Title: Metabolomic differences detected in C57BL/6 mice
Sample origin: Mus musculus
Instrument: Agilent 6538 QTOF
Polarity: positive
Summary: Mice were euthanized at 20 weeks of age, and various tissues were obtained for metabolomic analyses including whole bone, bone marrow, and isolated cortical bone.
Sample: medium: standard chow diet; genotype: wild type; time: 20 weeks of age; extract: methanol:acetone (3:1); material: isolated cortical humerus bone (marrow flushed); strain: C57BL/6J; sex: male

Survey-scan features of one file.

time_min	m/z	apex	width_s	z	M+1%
19.44	110.067	1.7e3	11	-	-
19.44	178.903	1.5e3	12	-	-
19.44	148.906	1.3e3	30	-	-
19.46	231.905	1.8e3	14	-	-
19.46	259.108	1.3e3	14	-	-
19.49	158.972	2.7e3	23	-	-
19.49	193.928	2.5e3	11	-	-
19.49	191.938	2.1e3	27	-	-
19.49	160.982	2.1e3	34	-	-
19.51	161.981	1.8e3	11	-	-
19.51	209.978	1.2e3	80	-	-
19.53	181.981	6.0e3	249	-	-
19.55	108.957	4.9e3	165	-	-
19.55	126.961	2.8e3	16	-	-
19.55	226.901	1.6e3	8	-	-
19.55	277.210	1.6e3	60	-	-
19.55	266.954	1.5e3	140	-	-
19.58	134.988	2.1e3	19	-	-
19.58	145.925	1.7e3	30	-	-
19.58	121.964	1.4e3	18	-	-
19.58	248.893	1.2e3	33	-	-
19.60	1243.958	2.5e3	210	-	-
19.60	285.276	1.9e3	38	-	-
19.62	99.998	1.7e3	11	-	-
19.62	204.884	1.4e3	27	-	-
19.62	151.918	1.3e3	76	-	-
19.64	217.097	4.3e3	86	-	-
19.64	132.899	3.7e3	63	-	-
19.64	231.900	1.4e3	11	-	-
19.69	158.976	3.4e3	15	-	-
19.69	133.008	2.0e3	19	-	-
19.76	172.856	2.2e3	22	-	-
19.76	1221.976	2.0e3	306	-	-
19.76	120.078	1.5e3	10	-	-
19.76	305.154	1.2e3	7	-	-
19.78	168.933	2.4e3	25	-	-
19.80	226.948	2.0e3	46	-	-
19.80	110.056	1.4e3	19	-	-
19.85	220.932	1.9e3	18	-	-
19.89	110.067	1.3e3	33	-	-
19.92	141.953	7.4e3	19	-	-
19.92	120.964	7.1e3	41	-	-
19.92	195.909	3.6e3	148	-	-
19.92	214.910	3.1e3	12	-	-
19.92	138.097	2.3e3	49	-	-
19.92	108.077	1.5e3	14	-	-
19.92	174.947	1.4e3	14	-	-
19.92	105.008	1.3e3	16	-	-
19.96	168.951	2.7e3	54	-	-
19.96	231.905	1.7e3	35	-	-
19.98	214.136	1.3e3	8	-	-
19.98	305.239	1.2e3	29	-	-
20.01	100.953	7.7e3	8	-	-
20.01	204.889	1.5e3	12	-	-
20.03	214.915	3.7e3	74	-	-
20.03	239.234	1.9e3	15	-	-
20.03	425.210	1.7e3	99	-	-
20.03	120.078	1.3e3	5	-	-
20.05	301.134	2.2e3	188	-	-
20.10	126.961	2.0e3	11	-	-
20.17	114.088	1.9e3	27	-	-
20.19	173.076	1.5e3	19	-	-
20.19	220.932	1.4e3	14	-	-
20.23	111.940	2.5e3	16	-	-
20.26	210.906	1.1e3	11	-	-
20.28	138.097	1.6e3	7	-	-
20.28	267.113	1.5e3	38	-	-
20.30	158.976	3.1e3	26	-	-
20.30	196.962	1.3e3	16	-	-
20.33	120.968	5.7e3	10	-	-
20.33	245.095	1.7e3	16	-	-
20.33	215.119	1.4e3	18	-	-
20.33	291.187	1.2e3	37	-	-
20.35	269.129	1.3e3	27	-	-
20.37	285.271	2.6e3	20	-	-
20.37	142.970	2.3e3	8	-	-
20.37	120.078	1.4e3	30	-	-
20.39	126.965	2.1e3	18	-	-
20.42	136.057	3.7e3	169	-	-
20.42	305.154	1.5e3	11	-	-
20.42	218.103	1.2e3	10	-	-
20.44	111.943	1.8e3	8	-	-
20.44	204.884	1.2e3	25	-	-
20.46	114.951	4.2e3	8	-	-
20.48	116.973	4.5e3	18	-	-
20.48	125.087	2.6e3	89	-	-
20.48	111.940	1.7e3	8	-	-
20.48	161.977	1.7e3	46	-	-
20.53	130.922	3.8e3	110	-	-
20.53	190.927	1.5e3	22	-	-
20.53	224.909	1.2e3	22	-	-
20.53	373.151	1.2e3	11	-	-
20.55	297.158	1.8e3	11	-	-
20.60	134.940	2.6e3	16	-	-
20.60	220.932	1.4e3	26	-	-
20.62	124.963	4.2e3	41	-	-
20.62	158.972	2.8e3	35	-	-
20.62	156.957	1.4e3	12	-	-
20.64	150.912	1.6e3	23	-	-
20.64	127.071	1.5e3	8	-	-
20.67	100.953	7.4e3	40	-	-
20.69	138.097	2.3e3	19	-	-
20.69	256.902	1.2e3	15	-	-
20.71	114.955	3.8e3	19	-	-
20.71	111.940	2.2e3	23	-	-
20.71	245.095	1.8e3	37	-	-
20.71	321.229	1.2e3	18	-	-
20.73	136.927	7.5e3	155	-	-
20.73	111.943	2.2e3	22	-	-
20.73	150.933	1.5e3	14	-	-
20.73	167.913	1.2e3	14	-	-
20.73	307.254	1.2e3	23	-	-
20.76	117.931	3.8e3	163	-	-
20.76	215.119	1.6e3	10	-	-
20.78	121.968	1.4e3	46	-	-
20.78	441.294	1.2e3	14	-	-
20.80	141.957	6.2e3	22	-	-
20.80	116.928	3.2e3	52	-	-
20.82	240.953	1.9e3	60	-	-
20.82	231.905	1.2e3	31	-	-
20.87	160.982	2.0e3	90	-	-
20.87	150.929	1.4e3	10	-	-
20.89	161.977	1.6e3	41	-	-
20.94	114.955	3.5e3	19	-	-
20.94	226.948	2.0e3	44	-	-
20.94	248.893	1.5e3	45	-	-
20.94	178.903	1.3e3	29	-	-
20.94	120.078	1.2e3	8	-	-
20.96	1543.936	1.4e3	34	-	-
20.96	198.909	1.3e3	23	-	-
20.96	190.927	1.2e3	31	-	-
20.98	246.857	1.4e3	30	-	-
20.98	267.113	1.3e3	14	-	-
21.01	353.263	3.2e3	172	-	-
21.01	158.976	2.7e3	20	-	-
21.03	137.962	2.9e3	79	-	-
21.03	149.905	2.0e3	18	-	-
21.03	266.954	1.2e3	14	-	-
21.05	150.912	1.6e3	14	-	-
21.05	269.129	1.4e3	31	-	-
21.07	120.964	4.4e3	8	-	-
21.07	148.906	1.2e3	18	-	-
21.07	156.887	1.2e3	12	-	-
21.07	224.909	1.2e3	10	-	-
21.10	100.928	7.5e3	33	-	-
21.10	217.103	4.4e3	89	-	-
21.12	176.926	4.9e3	173	-	-
21.12	191.938	1.3e3	22	-	-
21.12	108.077	1.3e3	26	-	-
21.14	126.961	1.6e3	20	-	-
21.14	259.125	1.2e3	22	-	-
21.17	111.943	1.7e3	8	-	-
21.17	153.000	1.6e3	23	-	-
21.17	109.099	1.3e3	52	-	-
21.19	120.968	3.6e3	15	-	-
21.19	239.234	1.1e3	52	-	-
21.21	149.042	2.2e3	68	-	-
21.21	149.901	1.8e3	8	-	-
21.21	277.210	1.5e3	26	-	-
21.21	120.078	1.3e3	23	-	-
21.26	102.053	2.9e3	68	-	-
21.26	193.991	2.0e3	48	-	-
21.26	250.174	1.3e3	90	-	-
21.26	215.119	1.2e3	12	-	-
21.26	347.125	1.2e3	50	-	-
21.28	217.097	5.6e3	50	-	-
21.28	130.998	3.0e3	20	-	-
21.30	425.210	2.1e3	19	-	-
21.30	323.221	1.3e3	12	-	-
21.32	146.077	1.7e3	117	-	-
21.35	267.261	1.3e3	23	-	-
21.37	285.276	3.6e3	54	-	-
21.37	381.291	1.8e3	71	-	-
21.37	288.918	1.4e3	20	-	-
21.39	257.242	4.8e3	104	-	-
21.39	153.000	1.2e3	22	-	-
21.41	142.974	2.9e3	68	-	-
21.41	231.905	1.2e3	16	-	-
21.41	321.236	1.2e3	11	-	-
21.44	215.083	1.6e3	14	-	-
21.44	267.113	1.3e3	19	-	-
21.48	114.955	1.4e3	31	-	-
21.48	141.953	1.4e3	18	-	-
21.48	111.940	1.3e3	7	-	-
21.53	102.127	1.6e3	10	-	-
21.53	205.905	1.2e3	10	-	-
21.55	116.106	1.2e3	11	-	-
21.57	120.968	1.6e3	10	-	-
21.57	425.210	1.3e3	19	-	-
21.60	142.970	1.6e3	11	-	-
21.60	233.109	1.2e3	15	-	-
21.64	126.961	1.8e3	16	-	-
21.64	172.089	1.3e3	14	-	-
21.66	126.965	1.9e3	14	-	-
21.71	102.951	1.8e3	18	-	-
21.73	217.103	6.1e3	20	-	-
21.76	100.953	6.5e3	50	-	-
21.76	262.918	1.5e3	16	-	-
21.76	132.099	1.2e3	8	-	-
21.80	161.106	1.6e3	18	-	-
